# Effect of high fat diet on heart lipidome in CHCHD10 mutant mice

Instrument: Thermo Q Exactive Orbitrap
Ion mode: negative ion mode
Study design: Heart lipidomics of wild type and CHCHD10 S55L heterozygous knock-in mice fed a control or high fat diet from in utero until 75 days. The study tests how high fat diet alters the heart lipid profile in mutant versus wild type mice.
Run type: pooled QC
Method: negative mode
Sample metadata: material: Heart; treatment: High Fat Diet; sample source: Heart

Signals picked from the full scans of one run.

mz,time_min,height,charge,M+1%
656.1901,7.81,1.5e5,-,-
1051.5954,7.82,5.4e5,-,-
579.2903,7.82,3.8e5,1,19
628.2397,7.82,1.9e5,1,33
1053.6000,7.82,1.8e5,-,-
1481.8970,7.82,1.6e5,-,-
599.3199,7.82,1.5e5,-,-
1103.5636,7.82,2.4e5,-,-
481.3414,7.82,1.6e5,-,-
623.2401,7.82,1.4e5,-,-
550.3023,7.83,3.3e5,-,-
1082.5866,7.83,2.5e5,-,-
986.6169,7.84,1.7e5,-,-
1046.5933,7.84,1.4e5,-,-
225.0401,7.84,1.3e5,-,-
594.2900,7.84,1.2e5,-,-
1068.5817,7.84,2.7e5,-,-
1506.9675,7.84,1.2e5,-,-
506.3249,7.85,7.1e5,1,30
600.2685,7.85,4.5e5,-,-
632.2579,7.85,2.8e5,-,-
1083.5331,7.85,1.8e5,-,-
284.2669,7.85,1.3e5,-,-
627.2579,7.85,1.2e5,-,-
685.2755,7.85,1.1e5,-,-
583.2382,7.85,1.1e5,-,-
626.2375,7.85,9.7e4,-,-
616.2842,7.86,9.3e5,-,-
538.2678,7.86,4.4e5,1,37
678.2543,7.86,2.7e5,-,-
421.2722,7.86,2.1e5,1,14
662.2750,7.86,2.0e5,-,-
611.2710,7.86,1.9e5,-,-
621.3337,7.86,1.2e5,-,-
1041.5671,7.86,1.2e5,-,-
610.3727,7.86,8.3e4,-,-
566.2909,7.87,3.7e5,1,25
684.2722,7.87,2.0e5,-,-
456.1612,7.87,1.8e5,-,-
606.2555,7.87,1.3e5,1,28
637.3533,7.87,1.1e5,-,-
1466.9638,7.87,1.0e5,-,-
1104.5649,7.87,9.4e4,-,-
746.2428,7.87,8.6e4,-,-
514.1660,7.88,3.3e5,-,-
668.2554,7.89,1.4e5,-,-
554.2418,7.89,9.1e4,-,-
578.3464,7.89,8.7e4,-,-
633.2761,7.91,2.3e5,-,-
738.3960,7.91,1.3e5,-,-
430.1613,7.91,1.2e5,-,-
427.1581,7.91,3.6e5,1,29
447.1345,7.91,1.3e5,-,-
505.1127,7.91,1.2e5,-,-
472.1557,7.91,1.1e5,-,-
503.1128,7.91,8.2e4,-,-
448.1289,7.92,1.3e5,-,-
475.1631,7.92,1.1e5,-,-
463.2888,7.92,1.1e5,-,-
515.1689,7.93,1.2e5,-,-
462.1272,7.93,8.4e4,-,-
446.1322,7.94,3.7e5,-,-
457.1912,7.95,8.2e4,1,18
704.3375,7.95,9.0e4,-,-
582.3777,7.97,1.2e5,-,-
494.3255,8.04,1.3e5,1,32
623.3505,8.04,7.6e5,1,35
552.3675,8.04,2.9e5,1,34
717.3538,8.04,1.1e5,-,-
651.3712,8.08,1.0e5,1,35
648.3908,8.13,9.5e4,-,-
576.3329,8.22,2.7e5,1,28
549.3170,8.22,9.9e4,1,44
559.3425,8.22,8.7e4,-,-
582.3781,8.26,8.0e5,1,32
722.4623,8.27,1.7e5,-,-
554.3830,8.28,2.4e5,1,33
675.3818,8.34,3.3e5,1,37
699.3362,8.34,9.6e4,1,53
602.3485,8.35,6.5e5,1,37
930.3633,8.35,1.8e5,1,32
575.3293,8.35,3.6e5,-,-
433.1908,8.35,1.8e5,1,25
919.3310,8.35,1.8e5,1,55
709.3989,8.35,1.7e5,1,51
539.3526,8.35,1.2e5,-,-
422.1324,8.36,7.5e5,1,28
706.3911,8.36,2.0e5,1,70
406.1615,8.36,1.2e5,-,-
449.1627,8.36,1.1e5,1,34
236.1054,8.36,8.4e4,-,-
946.3498,8.37,5.5e5,1,61
490.1666,8.37,3.3e5,-,-
691.3989,8.37,2.0e5,-,-
480.1141,8.37,1.2e5,-,-
417.2133,8.37,9.3e4,-,-
494.1611,8.37,8.7e4,1,34
403.1582,8.37,9.0e5,1,23
451.1638,8.37,2.2e5,1,29
479.1126,8.37,1.7e5,-,-
438.1271,8.37,1.4e5,1,33
475.1146,8.37,1.4e5,-,-
464.0745,8.37,1.2e5,-,-
388.2110,8.37,9.7e4,-,-
483.1152,8.37,9.2e4,1,27
929.3599,8.38,2.7e5,-,-
481.1131,8.38,2.6e5,-,-
577.3253,8.38,1.3e5,-,-
1043.3372,8.38,1.1e5,-,-
477.1128,8.38,9.2e4,-,-
387.2101,8.38,8.7e4,-,-
690.3962,8.39,3.6e5,-,-
491.1691,8.39,1.1e5,-,-
558.1538,8.39,9.6e4,-,-
834.5523,8.39,8.5e4,1,49
448.1557,8.39,1.6e5,-,-
478.1136,8.39,1.6e5,-,-
481.3323,8.39,1.1e5,-,-
466.0713,8.39,1.1e5,1,30
519.1509,8.39,8.4e4,-,-
432.1609,8.40,1.4e5,-,-
825.1082,8.40,8.7e4,1,60
522.2732,8.45,2.2e5,-,-
564.2398,8.47,1.9e5,1,32
467.3234,8.47,8.7e4,-,-
600.2899,8.48,4.7e5,1,30
929.6374,8.48,3.2e5,-,-
562.2923,8.48,3.1e5,-,-
584.2751,8.48,2.5e5,-,-
662.2598,8.48,1.4e5,1,34
526.4113,8.48,1.3e5,1,36
337.3112,8.48,1.1e5,1,32
311.2956,8.48,1.0e5,1,33
500.3958,8.48,9.8e4,-,-
565.2665,8.48,9.4e4,1,24
549.2929,8.49,5.9e5,1,28
951.6190,8.49,2.4e5,1,52
548.2761,8.49,1.8e5,-,-
594.2728,8.49,1.7e5,1,33
668.2780,8.49,1.5e5,-,-
652.2615,8.49,8.9e4,-,-
930.6408,8.50,1.8e5,1,36
617.2817,8.50,1.4e5,1,40
590.2609,8.50,9.4e4,-,-
563.2954,8.50,9.2e4,-,-
616.2633,8.51,1.3e5,-,-
490.3305,8.53,1.9e5,-,-
583.2567,8.54,1.2e5,-,-
448.1475,8.55,1.0e5,-,-
329.2488,8.59,2.0e5,1,21
485.0691,8.59,1.5e5,-,-
429.1740,8.59,9.6e4,-,-
713.1311,8.59,1.4e5,1,50
494.3256,8.64,4.6e5,1,26
971.5067,8.64,1.5e5,1,48
628.3643,8.65,8.5e4,-,-
466.3308,8.72,4.4e5,1,29
534.1540,8.73,1.4e5,1,36
655.1598,8.73,1.0e5,1,60
221.1547,8.73,8.7e4,-,-
440.0746,8.74,1.6e5,-,-
293.1760,8.75,3.7e5,1,23
231.9316,8.75,3.3e5,-,-
363.2100,8.75,2.1e5,-,-
481.3326,8.75,2.0e5,1,29
408.1611,8.75,1.4e5,1,38
441.1180,8.75,1.4e5,1,29
236.1055,8.75,1.2e5,-,-
634.8816,8.75,9.7e4,1,55
650.9500,8.75,9.3e4,1,47
435.1194,8.75,8.9e4,1,16
325.1843,8.76,9.2e5,1,19
642.3961,8.76,8.3e5,1,55
339.1999,8.76,5.9e5,1,21
658.3909,8.76,5.6e5,1,53
466.1664,8.76,4.4e5,1,31
457.1133,8.76,3.7e5,1,22
297.1530,8.76,3.3e5,1,20
454.1138,8.76,2.7e5,-,-
455.1126,8.76,2.7e5,-,-
424.1561,8.76,2.3e5,1,28
451.1147,8.76,2.1e5,1,19
456.1143,8.76,2.1e5,-,-
265.1480,8.76,1.6e5,1,16
427.1635,8.76,1.4e5,-,-
473.2828,8.76,9.8e4,-,-
313.0786,8.76,9.7e4,-,-
377.1639,8.76,9.1e4,-,-
249.9782,8.76,8.7e4,-,-
834.5531,8.76,8.7e4,-,-
347.0401,8.76,8.2e4,-,-
499.3643,8.77,5.4e5,1,34
439.1175,8.77,1.2e5,-,-
438.1186,8.77,1.1e5,-,-
442.0714,8.78,1.4e5,-,-
561.3580,8.79,3.8e5,1,50
995.1929,8.79,2.2e5,1,38
414.1273,8.79,8.8e4,-,-
364.2112,8.79,1.5e5,-,-
1012.1834,8.79,1.3e5,1,36
551.3294,8.80,6.1e5,1,35
299.2592,8.80,4.6e5,-,-
515.3526,8.80,2.6e5,1,33
578.3483,8.80,9.2e5,1,33
300.2626,8.82,1.1e5,-,-
675.3360,8.84,1.0e5,-,-
380.1650,8.85,1.3e5,-,-
382.1616,8.86,9.4e4,-,-
971.5067,8.89,1.6e5,1,57
815.0800,8.92,1.1e5,1,45
797.1136,8.93,3.4e5,1,44
525.3799,8.93,3.2e5,1,30
577.3453,8.94,4.9e5,-,-
843.0999,8.94,1.7e5,-,-
541.3685,8.94,3.1e5,1,32
701.3517,8.94,2.7e5,1,51
587.3741,8.95,4.6e5,1,41
844.0976,8.95,1.1e5,-,-
842.0985,8.96,3.7e5,-,-
325.2751,8.99,3.7e5,1,23
448.1481,9.08,9.9e4,-,-
329.2488,9.11,3.7e5,1,25
596.3938,9.14,7.4e5,1,34
649.3664,9.14,1.4e5,-,-
664.3814,9.15,1.2e5,-,-
946.4916,9.15,3.1e5,-,-
1030.4651,9.15,8.9e4,1,51
1013.4758,9.16,1.3e5,-,-
961.4622,9.16,9.6e4,1,46
945.4882,9.17,6.3e5,-,-
947.4986,9.22,1.3e5,-,-
613.3888,9.24,1.7e5,-,-
523.2628,9.25,1.9e5,1,28
595.2625,9.25,1.4e5,-,-
603.3608,9.25,1.4e5,-,-
727.3675,9.25,8.3e4,1,54
585.2640,9.25,1.4e5,1,42
601.2795,9.26,3.7e5,1,30
630.3795,9.26,3.0e5,-,-
549.2660,9.26,1.5e5,-,-
669.2670,9.26,1.3e5,1,29
931.6168,9.26,8.3e4,1,78
953.5986,9.27,1.7e5,1,63
663.2497,9.27,9.7e4,-,-
424.1478,9.27,1.6e5,-,-
468.3014,9.27,1.4e5,1,21
618.2715,9.27,1.0e5,-,-
566.2558,9.27,9.5e4,-,-
405.1738,9.27,8.5e4,1,35
563.2823,9.29,1.7e5,1,37
631.3827,9.29,1.2e5,1,22
305.2486,9.29,1.2e5,1,20
299.2592,9.30,1.2e5,1,23
961.4623,9.46,9.3e4,1,47
945.4884,9.47,6.8e5,1,51
1013.4762,9.47,1.5e5,1,50
1030.4654,9.49,1.0e5,-,-
1043.4650,9.49,9.2e4,-,-
736.5202,9.56,5.9e5,1,48
508.3411,9.58,2.8e5,1,28
949.5227,9.63,2.3e5,-,-
950.5262,9.65,1.3e5,-,-
677.3976,9.73,3.5e5,-,-
651.3820,9.74,3.8e5,-,-
678.4009,9.75,1.3e5,-,-
961.4622,9.76,1.3e5,1,49
1030.4655,9.76,1.3e5,-,-
652.3851,9.76,1.4e5,-,-
1007.4590,9.76,8.2e4,1,53
945.4881,9.77,9.3e5,1,52
467.3204,9.77,1.0e5,-,-
1013.4759,9.78,2.0e5,1,56
1043.4649,9.78,1.3e5,-,-
925.5130,9.79,7.4e5,1,23
1065.4482,9.79,8.4e4,1,55
331.2645,9.86,1.5e5,-,-
450.1637,9.86,1.2e5,1,38
949.5230,9.95,1.6e5,1,56
604.3645,10.13,2.3e5,1,33
603.3611,10.14,2.2e5,-,-
341.2698,10.14,8.9e4,-,-
630.3800,10.15,3.6e5,1,39
594.3963,10.15,3.3e5,-,-
613.3898,10.15,1.3e5,1,38
510.1541,10.15,1.0e5,-,-
577.3453,10.15,9.3e4,1,36
356.1661,10.15,9.5e4,1,28
400.1564,10.16,1.1e5,1,22
374.1323,10.17,5.8e5,1,23
430.1136,10.17,1.1e5,-,-
427.1144,10.17,1.1e5,1,19
355.1585,10.18,8.0e5,1,17
610.3907,10.18,2.0e5,-,-
433.1131,10.18,1.7e5,1,22
595.3990,10.18,1.5e5,-,-
431.1124,10.18,1.2e5,-,-
432.1141,10.18,9.5e4,-,-
1023.2248,10.18,1.5e5,-,-
442.1667,10.18,1.4e5,-,-
255.2331,10.20,2.7e5,-,-
1040.2148,10.21,9.8e4,-,-
620.4118,10.28,1.0e5,1,57
818.5566,10.31,1.1e5,-,-
729.1787,10.32,1.8e5,1,63
402.1444,10.33,2.9e5,1,37
650.9498,10.34,9.8e4,-,-
311.1688,10.35,8.0e5,-,-
325.1843,10.35,7.5e5,-,-
459.1290,10.35,4.1e5,-,-
457.1283,10.35,2.8e5,-,-
453.1304,10.35,2.4e5,1,26
442.0903,10.35,1.6e5,1,23
400.1478,10.36,9.2e5,1,28
339.1999,10.36,4.9e5,-,-
662.4226,10.36,4.3e5,1,60
231.9317,10.36,3.2e5,-,-
297.1530,10.36,2.7e5,1,20
458.1300,10.36,2.1e5,-,-
366.2265,10.36,1.6e5,-,-
461.1311,10.36,1.5e5,-,-
634.8816,10.36,1.1e5,-,-
236.1055,10.36,1.0e5,-,-
441.1332,10.36,9.9e4,-,-
440.1344,10.36,9.9e4,-,-
365.2253,10.37,1.7e5,-,-
646.4274,10.37,6.0e5,1,53
293.1760,10.37,3.9e5,-,-
468.1821,10.37,3.4e5,1,32
326.1878,10.37,1.6e5,-,-
265.1480,10.37,1.5e5,1,15
437.1351,10.37,9.5e4,1,25
443.1338,10.38,1.4e5,-,-
221.1547,10.38,8.5e4,-,-
426.1718,10.38,1.7e5,-,-
455.1286,10.38,1.6e5,-,-
312.1723,10.38,1.4e5,1,9
429.1792,10.38,1.1e5,1,24
340.2032,10.38,1.1e5,-,-
460.1325,10.38,8.9e4,-,-
456.1295,10.39,2.8e5,-,-
536.1697,10.39,1.5e5,-,-
410.1768,10.39,1.0e5,1,35
423.3272,10.39,9.2e4,1,31
242.9435,10.40,8.8e4,-,-
282.2520,10.40,2.1e5,-,-
384.1772,10.40,8.5e4,-,-
927.5288,10.42,1.4e5,-,-
925.5224,10.42,8.8e5,-,-
518.3617,10.42,8.3e4,-,-
947.5040,10.43,2.3e5,1,55
926.5258,10.44,4.3e5,-,-
492.3462,10.46,8.2e5,1,28
560.3337,10.46,1.2e5,1,33
865.5040,10.60,3.9e5,1,54
527.3958,10.67,1.5e5,1,37
426.1635,10.74,8.5e4,1,30
951.5380,10.80,2.1e5,1,50
947.5045,10.80,1.1e5,-,-
590.3932,10.83,9.7e4,-,-
579.3609,10.85,2.7e5,1,32
543.3842,10.85,1.6e5,1,41
606.3801,10.86,7.4e5,1,30
633.3987,10.86,3.4e5,-,-
589.3898,10.86,2.8e5,-,-
569.3998,10.87,2.4e5,1,35
703.3673,10.87,1.2e5,-,-
615.4054,10.87,4.3e5,1,39
729.3832,10.87,2.0e5,1,48
632.3957,10.88,9.1e5,-,-
605.3768,10.88,4.2e5,-,-
608.3766,10.88,9.1e4,-,-
767.4878,10.88,4.3e5,1,50
841.5040,11.07,4.4e5,1,55
911.4621,11.08,1.1e5,-,-
911.9640,11.12,1.1e5,-,-
624.4256,11.18,1.3e5,-,-
867.5199,11.21,1.0e5,-,-
605.4068,11.23,1.6e5,1,42
658.4118,11.24,1.5e5,1,43
885.4907,11.40,1.4e5,-,-
1013.4763,11.41,1.4e5,-,-
926.5173,11.41,1.1e5,1,30
1043.4652,11.42,8.8e4,-,-
945.4883,11.43,6.1e5,1,49
1030.4654,11.43,1.1e5,-,-
961.4626,11.43,9.7e4,1,38
764.5511,11.44,3.0e5,-,-
765.5545,11.46,1.6e5,-,-
843.5201,11.70,9.2e4,-,-
743.4880,11.78,2.0e5,-,-
899.5307,11.81,1.4e5,1,52
744.4915,11.81,9.5e4,-,-
927.5383,11.88,1.5e5,1,52
861.4910,11.88,1.1e5,1,59
867.5192,11.89,3.7e5,1,54
793.5034,11.90,9.3e5,1,51
856.5051,11.91,2.2e5,1,27
944.4680,11.93,8.3e4,1,52
876.4807,11.94,2.0e5,1,51
843.5196,11.94,1.0e5,1,57
